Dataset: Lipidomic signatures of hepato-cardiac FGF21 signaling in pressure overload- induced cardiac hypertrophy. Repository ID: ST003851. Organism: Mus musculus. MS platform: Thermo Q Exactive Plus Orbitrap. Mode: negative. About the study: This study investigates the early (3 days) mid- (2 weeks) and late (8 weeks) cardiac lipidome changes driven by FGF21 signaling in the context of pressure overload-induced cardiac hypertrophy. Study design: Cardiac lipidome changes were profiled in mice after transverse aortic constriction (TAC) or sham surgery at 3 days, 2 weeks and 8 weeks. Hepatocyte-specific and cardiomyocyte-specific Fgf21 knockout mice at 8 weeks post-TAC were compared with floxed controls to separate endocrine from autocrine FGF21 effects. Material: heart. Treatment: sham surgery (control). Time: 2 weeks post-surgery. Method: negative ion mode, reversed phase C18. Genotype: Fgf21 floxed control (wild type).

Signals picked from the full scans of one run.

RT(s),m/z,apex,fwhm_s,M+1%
606,671.036,6.3e4,15,-
607,455.014,9.3e4,59,-
607,297.163,8.7e4,31,-
607,593.044,8.3e4,69,-
607,515.015,8.1e4,11,-
607,605.026,6.9e4,60,-
607,575.053,6.7e4,215,-
607,619.022,6.7e4,180,-
608,874.471,9.9e4,6,65
608,629.062,7.4e4,6,-
608,637.033,7.2e4,15,-
608,673.052,7.2e4,47,-
608,399.027,6.6e4,24,-
608,499.041,6.4e4,28,-
608,693.038,6.3e4,40,-
608,631.042,6.1e4,48,-
608,587.036,6.8e4,33,-
608,171.019,6.6e4,39,-
609,493.013,7.1e4,26,-
609,277.011,6.9e4,105,-
609,715.042,6.9e4,11,-
609,655.042,6.8e4,66,-
609,607.059,6.5e4,53,-
610,194.988,7.5e4,28,-
610,453.018,7.2e4,234,-
610,595.023,6.4e4,45,-
610,776.551,1.6e5,10,-
610,335.014,7.4e4,62,-
610,449.007,7.1e4,71,-
610,563.016,6.1e4,15,-
611,212.997,9.8e4,7,-
611,509.024,8.4e4,58,-
612,940.488,1.2e5,10,-
612,905.441,7.5e4,7,-
612,567.028,7.2e4,240,-
612,860.543,8.4e4,10,65
613,273.017,1.3e5,21,-
613,187.106,8.2e4,62,-
613,230.988,7.2e4,7,-
613,305.003,7.1e4,60,-
614,332.999,7.6e4,28,-
614,219.004,7.5e4,26,-
614,220.984,7.2e4,33,-
614,401.042,6.9e4,35,-
614,473.005,6.3e4,60,-
614,385.031,6.1e4,27,-
614,187.977,8.2e4,14,-
614,264.991,7.3e4,31,-
615,840.614,1.1e5,13,54
615,820.587,1.1e5,10,52
615,222.884,7.5e4,6,-
616,301.956,1.1e5,13,-
616,303.008,8.3e4,62,-
617,818.572,2.2e5,11,43
617,259.901,1.2e5,14,-
617,248.999,6.9e4,34,-
617,243.953,6.8e4,11,-
618,793.580,1.6e5,6,-
618,255.026,6.9e4,23,-
618,332.827,1.2e5,10,-
618,212.997,1.0e5,5,-
618,308.998,8.9e4,62,-
618,178.977,7.3e4,16,-
618,953.486,6.4e4,12,-
619,198.864,1.8e5,15,-
619,199.850,1.6e5,12,-
619,287.904,9.4e4,12,-
619,497.025,9.2e4,190,-
619,215.845,2.3e5,12,-
619,866.620,1.5e5,12,-
619,695.505,1.1e5,22,57
619,206.972,1.1e5,15,-
619,206.988,9.6e4,64,-
619,359.846,9.3e4,10,-
619,314.861,7.9e4,13,-
619,343.854,7.1e4,9,-
620,341.858,1.8e5,12,-
620,245.004,8.2e4,14,-
621,868.609,1.5e5,12,58
621,214.993,9.9e4,28,-
622,180.972,8.1e4,16,-
623,173.925,7.3e4,16,-
623,726.546,1.0e5,13,-
624,712.530,1.9e5,12,49
624,220.887,1.4e5,4,-
624,834.603,9.5e4,13,60
624,238.995,9.5e4,31,-
624,230.988,7.4e4,9,-
624,377.025,6.6e4,28,-
624,433.049,6.1e4,62,-
624,689.063,6.1e4,8,-
625,204.989,7.4e4,62,-
625,527.015,6.3e4,26,-
625,329.004,6.1e4,11,-
626,810.529,8.7e4,10,54
626,881.441,7.6e4,5,-
626,379.021,6.4e4,20,-
627,890.471,1.4e5,12,-
627,212.997,9.4e4,10,-
627,1486.086,8.4e4,10,104
627,913.446,7.4e4,7,-
628,481.333,8.3e4,23,-
628,222.884,7.7e4,11,-
628,675.048,7.2e4,38,-
628,515.052,6.4e4,32,-
628,647.053,6.3e4,27,-
628,281.006,7.2e4,65,-
628,559.022,6.9e4,75,-
629,691.042,6.5e4,8,-
629,381.020,7.8e4,14,-
629,230.988,7.4e4,14,-
629,633.558,6.9e4,27,-
629,661.032,6.6e4,132,-
629,295.001,6.3e4,34,-
630,844.470,2.4e5,8,-
630,267.010,7.2e4,15,-
630,603.048,6.3e4,33,-
631,817.636,7.9e4,10,-
631,235.003,7.0e4,13,-
631,443.016,6.3e4,8,-
631,503.016,6.2e4,62,-
632,840.472,9.1e4,7,-
632,411.047,6.2e4,22,-
632,591.028,6.1e4,23,-
633,187.941,6.4e4,22,-
634,850.469,1.4e5,10,66
634,868.482,9.8e4,10,-
634,766.589,7.9e4,28,-
634,317.007,7.8e4,15,-
634,245.004,7.7e4,6,-
634,914.437,7.3e4,8,-
634,493.031,7.3e4,39,-
634,573.057,6.8e4,7,-
635,838.597,2.8e5,13,40
635,613.517,1.5e5,9,-
635,557.025,1.0e5,23,-
635,1327.075,8.0e4,3,-
635,709.033,7.7e4,7,-
635,773.840,7.5e4,9,64
635,527.035,7.4e4,57,-
635,623.035,7.1e4,78,-
636,842.533,2.4e5,17,-
636,918.437,1.2e5,12,73
636,613.014,6.5e4,5,-
636,507.028,6.4e4,205,-
636,523.040,6.2e4,137,-
636,900.487,2.0e5,8,-
636,917.436,1.0e5,5,-
636,859.619,1.0e5,14,-
636,713.045,6.2e4,13,-
637,220.887,1.2e5,5,-
637,641.045,7.3e4,122,-
637,614.520,7.0e4,7,-
637,922.439,6.8e4,10,-
637,587.036,6.3e4,3,-
638,445.032,8.7e4,5,-
638,880.481,7.6e4,5,-
638,599.035,7.0e4,88,-
638,803.074,6.7e4,5,139
639,431.016,8.8e4,18,-
639,521.045,6.4e4,11,-
639,417.037,6.3e4,13,-
639,843.536,1.3e5,18,-
639,901.489,1.2e5,10,-
639,212.997,9.4e4,4,-
639,555.029,7.0e4,28,-
639,595.023,6.4e4,14,-
640,157.900,8.1e4,20,-
640,563.017,6.7e4,17,-
640,403.022,7.5e4,121,-
640,1072.405,7.0e4,15,-
641,481.333,8.0e4,16,-
641,639.029,6.8e4,67,-
642,619.042,7.3e4,4,-
642,621.038,6.3e4,108,-
642,443.016,6.1e4,15,-
642,913.445,1.3e5,8,38
642,584.527,1.1e5,9,-
642,266.990,7.9e4,131,-
642,629.025,7.6e4,120,-
643,653.045,6.9e4,86,-
644,152.996,1.1e5,91,-
644,628.553,1.1e5,10,51
644,477.019,6.1e4,10,-
645,954.488,2.4e5,9,30
645,1245.707,1.9e5,11,-
645,1131.730,1.2e5,11,86
645,872.544,7.1e4,11,-
646,245.004,1.2e5,12,-
646,952.487,1.1e5,11,-
646,174.998,6.5e4,21,-
646,215.013,6.4e4,40,-
647,1246.710,1.7e5,10,58
647,230.988,8.2e4,5,-
650,230.988,8.5e4,4,-
651,1235.801,1.5e5,9,67
651,200.119,1.4e5,169,-
651,295.001,6.8e4,117,-
652,301.956,1.4e5,45,-
652,212.997,9.7e4,13,-
652,245.004,7.8e4,4,-
652,379.021,6.5e4,47,-
652,499.021,6.1e4,15,-
653,264.991,7.6e4,248,-
654,230.988,8.1e4,9,-
654,334.825,6.9e4,28,-
655,792.604,1.1e5,24,-
657,210.916,6.5e4,39,-
658,244.897,6.7e4,18,-
658,834.531,6.7e4,42,-
658,896.632,7.8e4,11,-
658,704.525,6.1e4,10,-
659,200.851,1.1e5,27,-
659,283.782,9.0e4,18,-
660,212.997,8.9e4,13,-
660,402.882,8.3e4,25,-
660,456.833,7.6e4,35,-
660,358.849,6.7e4,24,-
661,322.798,9.0e4,20,-
661,401.881,2.6e5,21,-
661,895.629,2.4e5,16,-
661,332.827,1.8e5,38,-
661,229.861,1.2e5,25,-
661,230.988,7.4e4,10,-
662,216.846,8.4e4,40,-
662,243.914,6.7e4,42,-
662,183.916,6.1e4,18,-
663,804.578,1.1e5,23,-
663,227.907,7.1e4,19,-
664,753.565,1.1e5,11,-
665,287.904,2.0e5,37,-
665,359.846,1.5e5,35,-
665,349.817,1.2e5,20,-
665,762.546,6.3e4,12,-
665,779.570,1.1e5,11,-
665,260.899,9.0e4,43,-
665,782.563,6.9e4,13,-
666,752.562,2.4e5,11,-
666,622.543,1.6e5,10,45
666,183.855,6.4e4,34,-
667,219.832,1.3e5,37,-
667,212.997,9.2e4,5,-
667,908.631,6.1e4,14,-
668,815.602,9.9e4,16,-
668,736.520,7.6e4,11,-
668,924.494,6.5e4,11,-
668,202.856,2.4e5,40,-
668,925.492,1.4e5,10,54
668,256.907,1.4e5,40,-
668,245.004,8.2e4,8,-
668,314.861,8.1e4,31,-
669,804.633,1.5e5,12,-
669,840.614,1.4e5,17,56
670,814.598,2.0e5,18,-
670,195.007,7.6e4,40,-
670,277.875,8.1e4,36,-
672,212.997,9.9e4,11,-
673,245.004,8.6e4,6,-
673,230.988,8.4e4,13,-
674,795.565,2.8e5,13,20
674,860.544,1.5e5,11,-
674,222.884,8.7e4,21,-
674,931.456,7.7e4,12,-
675,241.010,1.7e5,250,-
675,199.864,7.1e4,39,-
675,228.992,6.3e4,26,-
675,892.482,2.3e5,12,65
675,1090.415,7.8e4,14,76
675,335.014,6.9e4,132,-
676,187.106,9.2e4,148,-
676,849.459,8.9e4,15,-
677,861.547,6.8e4,11,-
677,571.041,6.2e4,13,-
677,289.012,7.6e4,153,-
677,435.028,7.0e4,94,-
677,459.028,6.7e4,48,-
678,940.487,1.7e5,11,-
678,245.004,9.3e4,7,-
679,340.941,8.0e4,42,-
679,917.486,1.1e5,11,-
679,235.000,1.0e5,227,-
679,287.013,6.6e4,147,-
680,868.482,6.4e4,10,-
681,736.572,1.7e5,10,42
681,866.630,1.3e5,17,-
681,161.912,8.7e4,40,-
682,243.953,1.2e5,42,-
682,730.541,1.3e5,22,-
683,746.551,1.2e5,12,71
684,437.023,1.2e5,80,-
684,867.633,8.2e4,16,-
684,245.004,7.3e4,6,-
685,230.988,8.1e4,5,-
686,212.997,9.5e4,6,-
686,589.032,6.7e4,67,-
686,1048.405,6.1e4,7,-
687,174.955,2.1e5,334,-
687,898.477,1.4e5,11,-
687,818.533,9.6e4,8,51
687,363.010,7.4e4,103,-
688,543.047,9.0e4,79,-
688,889.446,7.3e4,13,58
689,277.011,7.0e4,29,-
689,224.998,6.6e4,159,-
691,953.561,1.9e5,16,-
692,951.560,1.6e5,18,-
692,744.602,9.2e4,15,-
692,230.988,8.9e4,6,-
692,541.031,7.8e4,135,-
692,872.621,7.1e4,15,-
693,743.612,1.6e5,12,-
693,820.620,9.8e4,16,40
693,793.601,8.6e4,15,56
694,918.610,1.4e5,16,-
694,743.599,2.4e5,7,-
694,932.640,8.5e4,17,72
694,954.562,6.5e4,14,-
695,744.615,1.0e5,12,-
695,775.514,6.2e4,10,-
696,917.608,2.2e5,15,-
696,844.549,7.5e4,12,-
696,909.635,6.8e4,10,-
696,871.617,1.4e5,11,-
696,880.481,1.1e5,10,81
696,169.007,6.6e4,64,-
697,929.485,1.4e5,11,46
697,924.493,1.2e5,12,-
697,756.556,9.2e4,19,47
697,230.987,6.8e4,11,-
697,915.462,6.7e4,12,-
697,547.058,6.3e4,83,-
697,381.000,6.2e4,31,-
698,377.025,6.9e4,81,-
699,272.997,6.4e4,34,-
700,315.008,8.5e4,170,-
701,349.014,7.0e4,83,-
701,180.991,6.8e4,225,-
702,385.011,7.8e4,123,-
702,707.054,6.3e4,32,-
703,212.997,1.1e5,18,-
703,461.044,6.7e4,133,-
704,802.578,1.0e5,14,-
704,182.986,6.8e4,116,-
705,220.887,1.4e5,12,-
705,259.901,1.2e5,17,-
705,212.997,1.0e5,4,-
705,703.549,8.7e4,20,-
705,222.884,6.8e4,20,-
705,230.988,7.6e4,11,-
707,198.864,1.6e5,19,-
707,955.523,1.3e5,13,60
709,702.546,1.8e5,20,-
709,332.827,1.5e5,19,-
709,202.856,9.3e4,19,-
709,321.018,8.2e4,165,-
709,954.524,8.0e4,14,-
709,164.996,7.9e4,232,-
709,581.044,6.3e4,68,-
710,346.879,6.9e4,7,-
711,287.904,1.2e5,14,-
711,359.846,1.0e5,16,-
711,358.849,6.7e4,16,-
711,229.861,6.7e4,14,-
711,199.850,1.5e5,13,-
711,301.956,1.2e5,17,-
711,794.573,1.2e5,11,-
711,178.977,8.1e4,81,-
711,194.923,6.9e4,69,-
712,215.845,2.4e5,18,-
712,909.645,9.2e4,15,-
712,319.003,8.7e4,129,-
713,221.004,6.6e4,134,-
714,209.004,1.1e5,220,-
714,549.038,6.3e4,116,-
714,343.853,1.1e5,59,-
715,212.997,1.0e5,8,-
715,820.579,7.4e4,14,-
716,180.972,8.8e4,120,-
716,224.995,8.3e4,187,-
718,230.988,7.0e4,9,-
718,399.027,6.9e4,231,-
718,220.887,2.1e5,2,-
719,255.006,7.4e4,169,-
719,525.019,6.1e4,44,-
720,980.540,1.6e5,29,-
720,337.030,1.0e5,123,-
720,281.006,6.5e4,153,-
720,297.017,6.4e4,52,-
721,826.471,1.8e5,11,49
721,876.477,1.6e5,10,-
721,874.477,8.8e4,12,-
721,238.995,8.2e4,169,-
722,187.977,1.1e5,20,-
722,212.997,9.7e4,9,-
722,754.568,9.2e4,11,-
722,185.002,6.9e4,189,-
723,279.007,7.3e4,144,-
723,340.860,1.6e5,32,-
724,399.010,6.6e4,74,-
725,173.925,1.1e5,83,-
